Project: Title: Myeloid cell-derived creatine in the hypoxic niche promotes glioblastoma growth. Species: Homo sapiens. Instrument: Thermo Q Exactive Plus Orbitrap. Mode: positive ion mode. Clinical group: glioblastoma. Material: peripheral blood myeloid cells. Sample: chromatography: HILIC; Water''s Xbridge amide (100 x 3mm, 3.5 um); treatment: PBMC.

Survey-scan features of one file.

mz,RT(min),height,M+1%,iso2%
741.9066,7.31,1.9e4,-,-
764.8319,7.31,1.9e4,-,-
778.8103,7.31,1.7e4,-,-
164.0919,7.31,1.6e4,-,-
405.2095,7.31,1.6e4,-,-
223.0526,7.31,1.3e4,-,-
227.1390,7.31,1.2e4,-,-
135.0790,7.31,1.1e4,-,-
120.9662,7.34,3.9e5,-,-
150.9767,7.34,1.4e5,-,-
98.9187,7.34,1.3e5,-,-
172.8514,7.34,7.6e4,-,-
134.1175,7.34,7.4e4,-,-
135.0028,7.34,6.7e4,-,-
137.9484,7.34,5.3e4,-,-
82.9449,7.34,5.0e4,-,-
154.8803,7.34,4.7e4,-,-
247.8488,7.34,3.9e4,-,-
123.9715,7.34,3.6e4,-,-
143.0815,7.34,3.2e4,-,-
307.8037,7.34,2.5e4,-,-
351.1579,7.34,2.5e4,-,-
263.8227,7.34,2.1e4,-,-
342.7066,7.34,2.1e4,-,-
240.9841,7.34,2.1e4,-,-
254.1807,7.34,1.9e4,-,-
324.1582,7.34,1.7e4,-,-
98.0713,7.34,1.6e4,-,-
163.0009,7.34,1.6e4,-,-
325.7750,7.34,1.6e4,-,-
158.9220,7.34,1.5e4,-,-
488.3581,7.34,1.5e4,-,-
247.1666,7.37,2.0e5,16,-
185.1648,7.37,1.7e5,-,-
275.1102,7.37,1.6e5,-,-
286.2489,7.37,1.3e5,-,-
291.0840,7.37,1.0e5,-,-
218.9431,7.37,7.4e4,-,-
270.1546,7.37,6.8e4,-,-
311.1810,7.37,6.1e4,-,-
77.0709,7.37,5.6e4,-,-
188.8255,7.37,5.0e4,-,-
276.1806,7.37,2.9e4,-,-
190.1073,7.37,2.4e4,-,-
356.6840,7.37,2.4e4,-,-
340.7101,7.37,2.3e4,-,-
282.7516,7.37,2.2e4,-,-
288.7685,7.37,2.2e4,-,-
124.0240,7.37,1.9e4,-,-
234.9172,7.37,1.8e4,-,-
446.2363,7.37,1.7e4,-,-
114.8926,7.41,1.8e5,-,-
170.8543,7.41,9.6e4,-,-
61.0286,7.41,7.0e4,-,-
230.8101,7.41,7.0e4,-,-
230.1393,7.41,5.2e4,-,-
212.8390,7.41,5.0e4,-,-
302.7453,7.41,2.9e4,-,-
85.0760,7.41,2.3e4,-,-
346.7270,7.41,1.8e4,-,-
149.0710,7.41,1.4e4,-,-
86.0964,7.44,2.0e5,-,-
173.1284,7.44,1.1e5,-,-
246.7840,7.44,7.7e4,-,-
244.7870,7.44,6.9e4,-,-
304.7425,7.44,4.6e4,-,-
416.6396,7.44,2.5e4,-,-
260.7610,7.44,2.4e4,-,-
167.1179,7.44,2.4e4,-,-
142.1227,7.44,1.9e4,-,-
143.1179,7.44,1.7e4,-,-
520.3328,7.44,1.7e4,-,-
129.0739,7.44,1.6e4,-,-
324.7114,7.44,1.5e4,-,-
138.9064,7.44,1.5e4,-,-
258.2177,7.44,1.4e4,-,-
154.0970,7.44,1.3e4,-,-
60.0640,7.47,1.4e5,-,-
148.0967,7.47,1.2e5,-,-
228.8130,7.47,6.0e4,-,-
60.0577,7.47,5.2e4,-,-
154.0868,7.47,3.6e4,-,-
100.0393,7.47,3.1e4,-,-
380.6723,7.47,3.0e4,-,-
364.6981,7.47,3.0e4,-,-
302.2437,7.47,2.4e4,-,-
118.1105,7.47,2.3e4,-,-
444.3317,7.47,2.0e4,-,-
256.9584,7.47,1.9e4,-,-
358.6814,7.47,1.8e4,-,-
177.0883,7.47,1.7e4,-,-
414.6426,7.47,1.5e4,-,-
445.2331,7.51,7.6e4,-,-
172.1192,7.51,4.4e4,-,-
362.7011,7.51,3.6e4,-,-
306.7398,7.51,2.9e4,-,-
125.1073,7.51,2.7e4,-,-
117.1022,7.51,2.5e4,-,-
118.0769,7.51,2.0e4,-,-
180.1091,7.51,1.7e4,-,-
